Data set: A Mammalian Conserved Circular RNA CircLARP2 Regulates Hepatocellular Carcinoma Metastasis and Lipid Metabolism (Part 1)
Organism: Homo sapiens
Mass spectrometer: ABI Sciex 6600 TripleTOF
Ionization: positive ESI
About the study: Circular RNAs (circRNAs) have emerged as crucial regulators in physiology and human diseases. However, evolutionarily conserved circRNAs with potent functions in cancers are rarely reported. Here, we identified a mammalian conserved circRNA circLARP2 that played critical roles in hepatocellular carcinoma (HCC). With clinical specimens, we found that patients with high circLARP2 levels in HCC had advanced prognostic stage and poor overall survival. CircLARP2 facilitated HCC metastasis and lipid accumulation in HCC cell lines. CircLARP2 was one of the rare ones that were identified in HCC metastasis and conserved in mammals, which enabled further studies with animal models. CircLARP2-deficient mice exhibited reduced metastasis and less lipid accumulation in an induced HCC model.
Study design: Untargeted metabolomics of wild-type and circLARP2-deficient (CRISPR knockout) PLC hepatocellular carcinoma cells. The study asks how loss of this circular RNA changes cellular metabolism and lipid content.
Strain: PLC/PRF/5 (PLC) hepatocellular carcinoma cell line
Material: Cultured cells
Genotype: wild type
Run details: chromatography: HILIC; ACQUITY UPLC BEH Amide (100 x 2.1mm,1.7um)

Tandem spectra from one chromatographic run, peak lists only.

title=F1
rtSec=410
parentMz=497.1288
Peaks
[453.1028, 9999],[453.0789, 9999],[453.0669, 5000],[346.0013, 5000],[342.0475, 5000],
[335.1024, 5000],[333.0631, 5000],[333.0529, 9999],[280.0641, 5000]

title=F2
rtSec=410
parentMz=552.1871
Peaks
[508.1952, 3334],[508.1698, 6667],[508.1508, 9999],[406.1535, 6667],[388.1147, 3334],
[70.0645, 6667]

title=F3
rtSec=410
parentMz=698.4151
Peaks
[698.4092, 9999],[696.2161, 2500],[649.0959, 2500],[514.0598, 2500],[443.2738, 2500],
[443.2531, 2500],[297.1986, 2500],[129.1038, 1250],[127.0840, 1250],[70.0657, 1250]

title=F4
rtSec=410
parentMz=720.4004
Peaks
[720.4047, 9999],[688.1381, 1121],[688.1086, 1121],[688.0865, 1121],[671.1075, 1121],
[250.1001, 1121]

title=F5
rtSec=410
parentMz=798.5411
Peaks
[798.5512, 6523],[798.5353, 9999],[473.2859, 1640]

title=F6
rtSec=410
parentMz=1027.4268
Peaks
[1024.2869, 9999],[798.5353, 9999]

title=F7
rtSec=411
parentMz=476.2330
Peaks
[446.1661, 3332],[391.0687, 3332],[316.1448, 3332],[215.0996, 3332],[143.0742, 3332],
[89.0626, 6664],[72.0808, 9999]

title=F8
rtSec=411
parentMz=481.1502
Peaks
[481.1475, 6664],[437.1384, 3332],[437.1179, 9999],[420.2352, 3332],[419.1326, 3332],
[361.0955, 3332],[317.1075, 3332],[317.1000, 6664],[300.0519, 3332],[263.0643, 6664]

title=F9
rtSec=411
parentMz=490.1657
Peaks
[490.1714, 9999],[472.1646, 3332],[472.1524, 6664],[460.1534, 6664],[460.1292, 3332]

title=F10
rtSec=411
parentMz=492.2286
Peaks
[428.2176, 9999],[428.1856, 5000],[391.0492, 5000],[204.0804, 5000],[184.0722, 5000],
[157.0974, 5000],[133.0582, 9999]

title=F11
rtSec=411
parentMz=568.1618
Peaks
[568.1544, 9999],[551.2796, 2009],[524.1705, 2009],[524.1512, 6028],[524.1158, 4018],
[524.0869, 2009],[422.1126, 2009],[413.0016, 2009],[404.0803, 4018],[391.0409, 2009]

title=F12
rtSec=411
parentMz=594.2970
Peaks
[594.3033, 9999],[577.2678, 1858],[577.2441, 619],[549.2359, 619],[549.1996, 619],
[425.1031, 619],[70.0633, 619]
